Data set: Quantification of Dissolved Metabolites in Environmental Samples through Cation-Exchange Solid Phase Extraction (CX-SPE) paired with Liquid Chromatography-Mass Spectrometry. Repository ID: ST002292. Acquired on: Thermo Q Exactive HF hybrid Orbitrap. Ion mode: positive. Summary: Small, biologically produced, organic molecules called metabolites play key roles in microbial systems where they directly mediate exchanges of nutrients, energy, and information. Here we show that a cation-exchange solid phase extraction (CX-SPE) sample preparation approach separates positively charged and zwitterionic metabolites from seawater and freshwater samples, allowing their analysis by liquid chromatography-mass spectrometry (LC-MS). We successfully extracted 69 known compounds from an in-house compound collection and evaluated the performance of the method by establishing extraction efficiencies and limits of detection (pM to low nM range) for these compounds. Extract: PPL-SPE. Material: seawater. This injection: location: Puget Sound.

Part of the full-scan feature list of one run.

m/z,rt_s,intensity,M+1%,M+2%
149.117,107,8.6e4,-,-
343.186,107,8.6e4,-,-
237.169,107,8.5e4,-,-
362.181,107,8.1e4,-,-
265.164,107,8.0e4,-,-
384.238,107,7.2e4,-,-
273.133,107,7.0e4,-,-
395.217,107,6.9e4,-,-
353.936,107,6.7e4,-,-
168.138,107,6.6e4,-,-
236.128,107,6.5e4,-,-
353.159,107,6.3e4,-,-
228.159,107,6.2e4,-,-
351.180,107,5.9e4,-,-
102.128,107,4.8e4,-,-
534.312,108,1.2e5,-,-
148.112,108,1.1e5,-,-
180.138,108,8.6e4,-,-
250.144,108,7.0e4,-,-
193.098,108,6.5e4,-,-
412.232,108,6.3e4,-,-
384.222,108,6.0e4,-,-
214.143,108,5.2e4,-,-
209.138,109,1.3e5,-,-
189.091,109,5.7e4,-,-
106.065,110,1.9e5,-,-
172.133,110,1.7e5,-,-
99.092,110,8.7e4,-,-
320.207,110,8.5e4,-,-
116.107,110,7.6e4,-,-
230.175,110,7.6e4,-,-
69.045,110,6.7e4,-,-
358.207,110,6.4e4,-,-
150.027,110,6.3e4,-,-
396.238,110,5.8e4,-,-
360.165,110,5.7e4,-,-
348.165,110,5.5e4,-,-
349.165,110,5.5e4,-,-
136.076,111,1.7e5,-,-
212.164,111,1.3e5,-,-
238.201,111,1.2e5,-,-
506.161,111,1.1e5,-,-
210.170,111,1.0e5,-,-
117.091,111,8.9e4,-,-
215.978,111,7.4e4,-,-
403.244,111,6.3e4,-,-
268.176,111,5.6e4,-,-
280.155,111,5.2e4,-,-
72.045,111,4.6e4,-,-
225.112,112,1.9e5,-,-
371.228,112,1.0e5,-,-
107.049,112,6.9e4,-,-
253.107,112,6.0e4,-,-
122.071,112,5.6e4,-,-
166.123,113,1.1e5,-,-
134.096,113,7.2e4,-,-
134.090,113,7.1e4,-,-
234.112,113,6.5e4,-,-
223.154,113,5.9e4,-,-
65.027,113,4.5e4,-,-
207.102,114,1.6e5,-,-
179.081,114,1.5e5,-,-
422.216,114,6.9e4,-,-
184.105,114,6.6e4,-,-
290.269,114,5.7e4,-,-
156.081,114,5.6e4,-,-
405.054,114,5.6e4,-,-
408.200,114,4.3e4,-,-
334.186,114,1.4e5,-,-
239.139,114,1.4e5,-,-
158.118,114,1.3e5,-,-
276.217,114,9.4e4,-,-
147.080,114,8.0e4,-,-
122.060,114,5.5e4,-,-
167.118,114,5.3e4,-,-
325.176,114,4.3e4,-,-
154.123,115,1.0e5,-,-
93.045,116,4.4e4,-,-
142.123,117,2.0e5,-,-
154.050,117,7.8e4,-,-
310.045,117,6.3e4,-,-
364.197,117,5.6e4,-,-
269.035,117,5.4e4,-,-
248.185,117,5.2e4,-,-
361.196,117,5.1e4,-,-
298.176,117,4.1e4,-,-
94.066,118,1.9e5,-,-
125.060,118,1.6e5,-,-
163.123,118,1.2e5,-,-
140.107,118,9.3e4,-,-
328.233,118,8.3e4,-,-
301.191,118,6.0e4,-,-
235.118,118,5.6e4,-,-
113.108,118,5.2e4,-,-
113.091,118,4.8e4,-,-
325.164,118,4.6e4,-,-
126.091,119,1.1e5,-,-
222.149,119,1.1e5,-,-
193.134,119,1.1e5,-,-
143.107,119,9.5e4,-,-
217.155,119,8.8e4,-,-
347.181,119,8.1e4,-,-
248.113,119,7.8e4,-,-
209.138,119,7.3e4,-,-
191.118,119,5.4e4,-,-
245.138,119,5.2e4,-,-
163.098,119,4.7e4,-,-
223.144,119,4.6e4,-,-
85.065,119,4.2e4,-,-
115.087,119,4.0e4,-,-
185.081,120,4.6e4,-,-
292.014,120,4.0e4,-,-
153.055,120,4.0e4,-,-
262.129,121,1.2e5,-,-
153.102,121,7.5e4,-,-
198.149,122,1.4e5,-,-
234.097,122,1.3e5,-,-
216.159,122,7.9e4,-,-
66.035,122,5.6e4,-,-
136.022,122,4.4e4,-,-
168.069,122,4.3e4,-,-
144.102,123,1.3e5,-,-
453.344,123,1.3e5,-,-
287.160,123,1.3e5,-,-
211.097,123,1.1e5,-,-
296.170,123,1.1e5,-,-
177.102,123,8.7e4,-,-
229.107,123,8.7e4,-,-
227.091,123,7.4e4,-,-
174.091,123,6.5e4,-,-
261.131,123,5.4e4,-,-
117.114,123,4.7e4,-,-
210.058,123,4.3e4,-,-
721.507,123,4.2e4,-,-
80.050,124,1.6e5,-,-
195.113,124,1.1e5,-,-
179.118,124,8.1e4,-,-
419.182,124,4.7e4,-,-
307.166,124,4.6e4,-,-
295.117,124,3.8e4,-,-
264.144,125,1.8e5,-,-
292.175,125,1.3e5,-,-
269.100,125,5.8e4,-,-
299.149,125,4.3e4,-,-
283.117,125,3.8e4,-,-
134.071,126,1.5e5,-,-
128.107,126,1.3e5,-,-
191.092,126,7.6e4,-,-
230.248,126,5.5e4,-,-
238.165,126,5.3e4,-,-
250.144,126,4.9e4,-,-
146.096,126,4.1e4,-,-
234.112,126,3.9e4,-,-
144.048,127,1.1e5,-,-
181.133,127,5.2e4,-,-
147.092,127,4.9e4,-,-
91.051,127,4.9e4,-,-
67.042,127,4.4e4,-,-
157.086,127,3.6e4,-,-
220.118,128,7.3e4,-,-
162.091,128,6.5e4,-,-
405.201,128,4.8e4,-,-
251.991,128,4.4e4,-,-
295.165,129,1.1e5,-,-
151.087,129,8.9e4,-,-
174.112,129,8.3e4,-,-
253.175,129,6.5e4,-,-
107.071,129,5.7e4,-,-
103.087,129,5.2e4,-,-
343.295,129,4.8e4,-,-
162.009,129,4.4e4,-,-
340.259,130,1.0e5,-,-
431.014,130,4.9e4,-,-
184.097,131,2.1e5,-,-
141.091,131,1.7e5,-,-
341.181,131,9.9e4,-,-
229.155,131,9.5e4,-,-
106.087,131,6.1e4,-,-
150.103,131,5.5e4,-,-
413.988,131,4.9e4,-,-
179.143,131,4.8e4,-,-
298.176,131,4.3e4,-,-
148.076,132,1.1e5,-,-
245.139,132,1.1e5,-,-
274.201,132,1.0e5,-,-
137.071,132,9.1e4,-,-
278.160,133,1.7e5,-,-
185.081,133,1.1e5,-,-
133.076,133,8.5e4,-,-
158.081,133,8.2e4,-,-
188.070,133,6.0e4,-,-
142.043,133,8.9e4,-,-
273.144,134,1.3e5,-,-
112.076,134,1.2e5,-,-
257.100,134,7.4e4,-,-
247.108,134,7.1e4,-,-
107.049,134,6.7e4,-,-
237.123,135,2.1e5,-,-
210.113,135,2.0e5,-,-
309.144,135,2.0e5,-,-
